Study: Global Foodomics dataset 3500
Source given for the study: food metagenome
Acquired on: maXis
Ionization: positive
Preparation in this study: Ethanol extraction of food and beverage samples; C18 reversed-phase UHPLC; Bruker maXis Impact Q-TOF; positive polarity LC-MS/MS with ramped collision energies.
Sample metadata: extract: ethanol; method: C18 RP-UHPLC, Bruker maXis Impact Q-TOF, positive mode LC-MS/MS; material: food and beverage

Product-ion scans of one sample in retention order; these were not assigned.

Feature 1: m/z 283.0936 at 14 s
194.072 (100), 223.066 (41), 148.047 (31), 163.051 (23), 195.070 (22), 185.064 (22), 161.030 (19), 173.027 (19), 205.053 (18), 241.078 (17), 175.046 (16), 139.040 (16), 133.041 (16), 155.020 (16), 124.035 (15), 111.029 (14), 142.048 (14), 185.029 (13), 157.044 (12), 117.030 (12), 103.033 (11), 183.049 (11), 130.044 (10), 85.028 (10), 119.019 (10), 145.043 (10), 193.061 (9), 164.058 (9), 127.037 (9), 143.017 (9), 243.075 (9), 187.027 (8), 176.061 (8), 206.060 (8), 163.028 (8), 184.059 (8)

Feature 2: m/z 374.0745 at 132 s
163.038 (100), 135.045 (18), 145.030 (12), 164.042 (12), 273.028 (8), 215.053 (7), 203.023 (5), 89.038 (5), 185.018 (5)

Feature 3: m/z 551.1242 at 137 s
163.039 (100), 429.072 (16), 411.061 (13), 164.042 (10), 393.051 (5), 273.031 (5), 231.017 (5), 405.071 (5), 145.028 (4), 374.077 (4), 430.075 (4), 135.043 (4)

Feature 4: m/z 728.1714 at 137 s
377.085 (100), 163.039 (51), 378.088 (12), 355.103 (8), 374.077 (7), 164.042 (6)

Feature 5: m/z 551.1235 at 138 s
163.039 (100), 429.071 (18), 411.061 (15), 164.043 (10), 273.030 (7), 145.027 (6), 135.043 (5), 405.071 (5), 231.018 (5)

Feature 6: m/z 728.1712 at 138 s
377.085 (100), 163.039 (46), 378.089 (11), 355.104 (8), 374.076 (7), 164.043 (5)

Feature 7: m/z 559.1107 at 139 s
163.040 (100), 377.084 (37), 409.022 (19), 164.041 (13), 410.020 (8), 145.031 (8), 135.044 (7), 378.992 (5)

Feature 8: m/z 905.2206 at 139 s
374.077 (100), 163.039 (94), 551.122 (52), 551.625 (35), 747.144 (28), 585.115 (23), 552.130 (11), 748.150 (10), 429.074 (8), 164.042 (8), 567.103 (5), 411.055 (5), 375.077 (5), 383.082 (5), 586.112 (4)

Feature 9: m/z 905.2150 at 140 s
163.038 (100), 374.076 (76), 551.124 (50), 551.628 (36), 747.146 (23), 585.114 (16), 552.128 (11), 748.153 (9), 375.077 (8), 164.040 (6), 553.122 (5), 429.071 (5), 749.151 (5), 586.114 (5), 567.092 (4)

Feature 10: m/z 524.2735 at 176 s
207.113 (100), 235.107 (62), 136.075 (50), 177.087 (29), 208.116 (14), 215.140 (13), 86.098 (10), 137.073 (7), 142.124 (7), 348.194 (6), 187.145 (6), 249.159 (5)

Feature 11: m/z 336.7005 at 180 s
129.102 (100), 173.127 (36), 70.066 (15), 84.081 (13), 130.103 (11), 171.112 (11), 181.097 (10), 228.170 (7), 86.098 (7), 197.166 (6), 214.190 (5), 84.047 (5), 199.108 (4), 128.107 (4)

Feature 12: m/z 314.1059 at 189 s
161.058 (100), 133.064 (76), 149.061 (24), 193.086 (21), 105.071 (19), 162.061 (18), 143.062 (12), 105.031 (10), 153.055 (6), 177.056 (5)

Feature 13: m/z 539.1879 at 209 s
539.192 (100), 175.034 (21), 177.054 (10), 355.117 (10), 201.056 (8), 305.084 (7), 137.057 (7), 337.117 (5), 176.044 (5), 178.056 (5), 377.102 (5)

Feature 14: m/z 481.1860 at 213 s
137.059 (100), 297.112 (33), 265.086 (30), 285.112 (19), 279.104 (16), 311.129 (15), 341.139 (13), 315.123 (12), 299.126 (11), 286.116 (9), 138.061 (8), 221.064 (8), 120.079 (7), 161.056 (7), 129.099 (6), 312.132 (6), 272.100 (6), 298.109 (6), 266.090 (6), 151.079 (6), 282.092 (5)

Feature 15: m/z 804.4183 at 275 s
804.418 (100), 611.249 (15), 296.163 (14), 227.140 (7), 120.080 (7), 86.096 (6), 458.173 (5), 795.906 (5), 612.278 (5)

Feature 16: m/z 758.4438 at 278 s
330.203 (100), 758.442 (93), 282.180 (62), 429.251 (55), 169.096 (34), 477.271 (30), 358.211 (29), 401.255 (26), 331.206 (25), 337.105 (22), 430.250 (16), 199.106 (14), 211.141 (14), 254.186 (13), 141.102 (13), 233.148 (12), 402.255 (10), 264.168 (10), 283.186 (10), 478.277 (9), 120.079 (8), 217.136 (8), 183.150 (8), 171.114 (8), 316.170 (7), 403.263 (7), 740.429 (7), 312.192 (5), 359.216 (5), 687.412 (5), 346.174 (5), 245.120 (5), 70.067 (4)

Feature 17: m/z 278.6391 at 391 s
184.073 (100), 104.105 (27), 198.967 (24), 216.977 (24), 131.001 (20), 124.999 (20), 172.953 (16), 136.930 (15), 154.941 (14), 112.989 (14), 180.957 (14), 228.979 (13), 139.030 (12), 149.014 (11), 86.097 (10), 185.074 (9), 192.959 (8), 240.101 (8), 162.947 (7), 210.969 (6), 190.965 (6), 163.017 (5), 240.031 (5), 258.040 (4)

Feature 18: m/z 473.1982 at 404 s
337.275 (100), 95.088 (12), 81.069 (11), 306.274 (10), 133.098 (9), 473.198 (9), 163.150 (8), 109.102 (7), 93.068 (6), 263.236 (6), 189.166 (6), 97.102 (5), 147.115 (5), 123.118 (5)

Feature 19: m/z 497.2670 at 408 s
473.197 (100), 457.232 (90), 337.273 (25), 474.202 (25), 458.237 (14), 337.207 (13), 195.002 (11), 184.075 (9), 455.185 (9), 439.223 (9), 228.977 (6), 475.204 (6), 377.262 (5), 338.279 (5)

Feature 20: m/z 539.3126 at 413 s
537.304 (100), 483.251 (11), 539.309 (7), 184.074 (4)

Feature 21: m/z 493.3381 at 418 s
184.073 (100), 313.274 (33), 239.236 (21), 314.281 (10), 185.078 (8), 257.254 (5), 95.085 (5)

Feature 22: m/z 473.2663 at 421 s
433.234 (100), 313.274 (37), 449.197 (16), 415.224 (13), 434.236 (12), 467.211 (11), 195.003 (10), 120.965 (8), 308.948 (8), 353.270 (7), 314.277 (7), 136.933 (6), 313.239 (5), 154.942 (5), 199.145 (4), 210.968 (4)

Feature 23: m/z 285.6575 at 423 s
184.072 (100), 104.107 (60), 216.979 (47), 154.942 (45), 228.980 (44), 112.989 (40), 198.968 (37), 86.097 (35), 125.000 (34), 190.963 (30), 149.013 (29), 180.959 (24), 136.931 (22), 139.032 (22), 131.000 (18), 172.954 (18), 192.962 (17), 210.967 (16)

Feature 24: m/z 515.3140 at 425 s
459.248 (100), 104.107 (36), 313.275 (30), 184.072 (26), 146.980 (22), 460.254 (12), 339.294 (6), 256.092 (5), 478.331 (4)

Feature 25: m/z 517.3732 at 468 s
517.371 (100), 184.073 (21)

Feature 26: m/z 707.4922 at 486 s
707.493 (100), 184.074 (8)

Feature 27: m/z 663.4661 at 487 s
663.464 (100), 519.403 (13), 622.024 (11), 520.410 (8), 525.418 (5), 184.074 (5), 247.204 (4), 617.370 (4), 660.428 (4)

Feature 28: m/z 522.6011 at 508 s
522.598 (100), 184.075 (15), 520.338 (6), 520.584 (4)

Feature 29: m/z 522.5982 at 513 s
522.599 (100), 184.074 (15), 520.588 (5), 104.106 (4)

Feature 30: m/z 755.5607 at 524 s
629.553 (100), 630.553 (40), 184.074 (25), 662.612 (15), 261.221 (12), 369.342 (8), 183.041 (7), 631.555 (7), 95.085 (7), 370.339 (7), 335.265 (6), 752.522 (5), 121.101 (5), 149.124 (5), 317.239 (4)

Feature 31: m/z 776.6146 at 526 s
650.610 (100), 651.608 (45), 184.072 (27), 651.528 (17), 148.997 (16), 298.276 (16), 280.263 (11), 676.630 (8), 652.615 (8), 630.565 (7), 632.590 (6), 652.530 (6), 629.552 (6), 262.255 (5), 281.268 (4), 263.237 (4), 385.275 (4)

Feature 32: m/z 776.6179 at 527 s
650.609 (100), 651.613 (63), 184.074 (26), 148.996 (23), 651.537 (19), 298.273 (17), 676.627 (14), 280.264 (13), 652.618 (13), 629.548 (10), 385.274 (9), 632.592 (9), 630.560 (7), 60.046 (4), 633.596 (4), 652.537 (4), 262.256 (4), 677.621 (4)

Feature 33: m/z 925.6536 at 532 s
664.625 (100), 665.627 (38), 666.633 (10), 298.274 (7), 280.263 (6)

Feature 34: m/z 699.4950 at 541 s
573.491 (100), 184.073 (56), 574.496 (46), 575.500 (24), 313.273 (15), 183.043 (10), 261.223 (9), 576.514 (8), 601.518 (8), 263.238 (8), 335.257 (7), 602.522 (7), 577.520 (7), 599.505 (7), 239.234 (7), 317.255 (6), 149.130 (5), 603.533 (5), 107.086 (5), 604.534 (4)

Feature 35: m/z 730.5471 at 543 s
184.073 (100), 601.517 (33), 603.540 (28), 604.539 (15), 602.519 (15), 730.539 (11), 636.586 (8), 341.308 (7), 183.040 (4), 261.225 (4), 185.079 (4), 155.010 (4), 109.101 (4), 728.461 (4)

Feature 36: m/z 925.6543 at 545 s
664.624 (100), 665.629 (42), 666.631 (13), 298.273 (7), 280.263 (5), 662.612 (4)

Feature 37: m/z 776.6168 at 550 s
650.609 (100), 651.613 (55), 184.073 (28), 298.277 (24), 148.997 (22), 651.535 (19), 652.615 (10), 280.263 (9), 629.555 (8), 632.603 (8), 652.530 (7), 676.620 (6), 385.271 (6), 262.252 (5), 653.534 (5), 677.631 (4), 630.553 (4)

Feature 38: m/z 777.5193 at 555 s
650.608 (100), 651.611 (43), 184.072 (33), 148.998 (20), 589.449 (20), 277.181 (18), 651.533 (17), 298.275 (17), 629.548 (10), 635.482 (9), 652.537 (8), 652.613 (8), 280.263 (8), 632.599 (6), 590.441 (6), 676.622 (6), 677.621 (5), 465.244 (5), 295.191 (4)

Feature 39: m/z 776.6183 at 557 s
650.608 (100), 651.612 (48), 184.072 (26), 148.997 (24), 651.536 (21), 652.616 (13), 298.272 (11), 652.541 (9), 280.265 (9), 676.625 (7), 632.599 (7), 589.448 (6), 629.552 (6), 262.253 (6), 677.626 (5), 630.562 (5)

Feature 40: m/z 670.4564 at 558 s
670.457 (100), 573.490 (16), 575.509 (14), 261.218 (7), 574.502 (7), 667.402 (5), 622.032 (5)
